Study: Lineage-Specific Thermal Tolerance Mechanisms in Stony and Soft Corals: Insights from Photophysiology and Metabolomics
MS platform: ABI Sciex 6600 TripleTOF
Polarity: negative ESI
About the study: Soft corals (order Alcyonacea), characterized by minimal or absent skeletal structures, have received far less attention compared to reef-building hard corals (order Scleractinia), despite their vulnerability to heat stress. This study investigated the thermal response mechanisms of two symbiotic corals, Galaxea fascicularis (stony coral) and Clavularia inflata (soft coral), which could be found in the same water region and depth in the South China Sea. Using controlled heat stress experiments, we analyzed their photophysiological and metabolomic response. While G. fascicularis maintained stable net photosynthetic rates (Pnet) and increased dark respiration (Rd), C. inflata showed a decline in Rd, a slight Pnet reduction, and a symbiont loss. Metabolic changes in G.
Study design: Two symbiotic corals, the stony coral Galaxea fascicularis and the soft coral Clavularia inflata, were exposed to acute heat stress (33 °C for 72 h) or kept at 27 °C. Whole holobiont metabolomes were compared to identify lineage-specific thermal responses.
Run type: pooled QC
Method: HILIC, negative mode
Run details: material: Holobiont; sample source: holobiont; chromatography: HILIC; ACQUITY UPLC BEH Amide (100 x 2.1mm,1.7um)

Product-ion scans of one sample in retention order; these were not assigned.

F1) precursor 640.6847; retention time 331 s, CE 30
strong (>30%): 472.814 378.768
medium (5-30%): 516.697

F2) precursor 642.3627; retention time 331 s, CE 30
strong (>30%): 642.381

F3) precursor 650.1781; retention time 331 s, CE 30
strong (>30%): 650.173 590.196 512.668 61.988
medium (5-30%): 512.705

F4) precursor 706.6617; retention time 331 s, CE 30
strong (>30%): 650.613

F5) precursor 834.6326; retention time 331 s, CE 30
strong (>30%): 790.554 666.641 612.627
medium (5-30%): 734.593 612.698 610.650 156.994

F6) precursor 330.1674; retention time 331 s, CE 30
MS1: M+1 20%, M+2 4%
strong (>30%): 183.125 141.104
medium (5-30%): 116.070

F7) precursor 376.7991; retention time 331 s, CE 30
strong (>30%): 320.829 238.869
medium (5-30%): 182.923 141.019

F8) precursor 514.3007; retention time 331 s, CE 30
strong (>30%): 458.749 374.764 210.073

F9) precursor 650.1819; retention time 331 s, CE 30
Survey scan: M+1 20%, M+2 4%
strong (>30%): 590.190 61.988

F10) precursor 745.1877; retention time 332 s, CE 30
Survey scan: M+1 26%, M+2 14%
strong (>30%): 587.185
medium (5-30%): 685.155 587.220
weak (<5%): 156.987

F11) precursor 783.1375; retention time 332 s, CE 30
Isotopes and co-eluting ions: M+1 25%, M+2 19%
strong (>30%): 587.191
medium (5-30%): 625.130

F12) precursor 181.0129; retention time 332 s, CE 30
strong (>30%): 59.016

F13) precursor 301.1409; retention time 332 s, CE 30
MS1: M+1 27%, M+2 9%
strong (>30%): 238.859 203.021 142.980 98.949 59.013
medium (5-30%): 159.034 100.949 59.986

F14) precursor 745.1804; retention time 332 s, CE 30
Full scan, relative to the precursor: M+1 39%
strong (>30%): 587.183
medium (5-30%): 685.156
weak (<5%): 625.134

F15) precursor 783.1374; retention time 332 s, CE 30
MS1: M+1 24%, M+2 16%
strong (>30%): 587.187
medium (5-30%): 685.150 625.139 587.154
weak (<5%): 156.998

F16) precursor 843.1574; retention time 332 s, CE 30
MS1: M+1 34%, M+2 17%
strong (>30%): 825.443 723.121 685.176 587.204 587.179
medium (5-30%): 685.140 625.154 255.103 156.990

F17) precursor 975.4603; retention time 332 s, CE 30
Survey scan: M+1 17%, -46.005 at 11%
strong (>30%): 975.470
medium (5-30%): 156.989

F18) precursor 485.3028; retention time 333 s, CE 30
strong (>30%): 485.305

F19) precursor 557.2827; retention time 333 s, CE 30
strong (>30%): 513.316 469.245

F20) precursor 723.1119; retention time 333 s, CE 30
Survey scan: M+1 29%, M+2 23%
strong (>30%): 625.141 135.029
medium (5-30%): 625.185
weak (<5%): 59.018

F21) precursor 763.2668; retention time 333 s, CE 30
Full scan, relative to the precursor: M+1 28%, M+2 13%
strong (>30%): 175.071
medium (5-30%): 701.029 131.049
weak (<5%): 587.181

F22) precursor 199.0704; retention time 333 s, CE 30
strong (>30%): 100.975 60.994
medium (5-30%): 59.017

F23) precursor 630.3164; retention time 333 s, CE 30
strong (>30%): 587.187 586.348 434.795

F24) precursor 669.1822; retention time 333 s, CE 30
strong (>30%): 625.144 609.155
medium (5-30%): 587.173
weak (<5%): 625.198 475.084 425.419

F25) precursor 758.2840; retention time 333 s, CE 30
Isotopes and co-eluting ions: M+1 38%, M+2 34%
strong (>30%): 170.094
medium (5-30%): 587.205 554.667 143.083 99.093

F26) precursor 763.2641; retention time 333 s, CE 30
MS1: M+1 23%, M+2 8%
strong (>30%): 175.069
medium (5-30%): 701.068 701.042 588.183 131.048

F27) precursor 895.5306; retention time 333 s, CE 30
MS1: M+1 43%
strong (>30%): 895.535
medium (5-30%): 851.536
weak (<5%): 851.500

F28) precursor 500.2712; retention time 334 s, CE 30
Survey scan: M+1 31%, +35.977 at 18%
strong (>30%): 500.275
medium (5-30%): 326.174 241.125 236.865 128.034
weak (<5%): 42.000

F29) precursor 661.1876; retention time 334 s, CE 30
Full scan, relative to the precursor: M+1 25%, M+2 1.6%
strong (>30%): 643.320 587.194 474.764 72.994

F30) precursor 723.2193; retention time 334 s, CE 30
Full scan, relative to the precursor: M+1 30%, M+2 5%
strong (>30%): 625.130 135.030
medium (5-30%): 625.166

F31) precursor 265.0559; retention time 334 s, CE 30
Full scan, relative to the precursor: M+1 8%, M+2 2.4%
strong (>30%): 105.020 96.964 87.010
medium (5-30%): 138.927 75.010

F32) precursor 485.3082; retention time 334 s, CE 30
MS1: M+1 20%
strong (>30%): 485.310
medium (5-30%): 145.093
weak (<5%): 455.226

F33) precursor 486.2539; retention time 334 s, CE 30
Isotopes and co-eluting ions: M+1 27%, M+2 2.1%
strong (>30%): 451.228 451.206 442.276 229.174
medium (5-30%): 130.091 61.994

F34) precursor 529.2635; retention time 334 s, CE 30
strong (>30%): 485.307
medium (5-30%): 153.068

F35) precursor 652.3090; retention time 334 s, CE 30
strong (>30%): 652.338 652.313

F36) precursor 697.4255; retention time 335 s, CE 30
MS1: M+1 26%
strong (>30%): 697.426
medium (5-30%): 697.362

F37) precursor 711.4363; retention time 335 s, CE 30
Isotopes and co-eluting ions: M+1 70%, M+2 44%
strong (>30%): 711.446
medium (5-30%): 681.440
weak (<5%): 109.080

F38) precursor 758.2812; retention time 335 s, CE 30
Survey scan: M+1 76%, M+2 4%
strong (>30%): 598.676 170.094 143.082
medium (5-30%): 153.070

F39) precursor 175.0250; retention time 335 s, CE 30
strong (>30%): 59.016
medium (5-30%): 58.032

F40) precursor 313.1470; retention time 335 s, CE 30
strong (>30%): 117.005 88.038
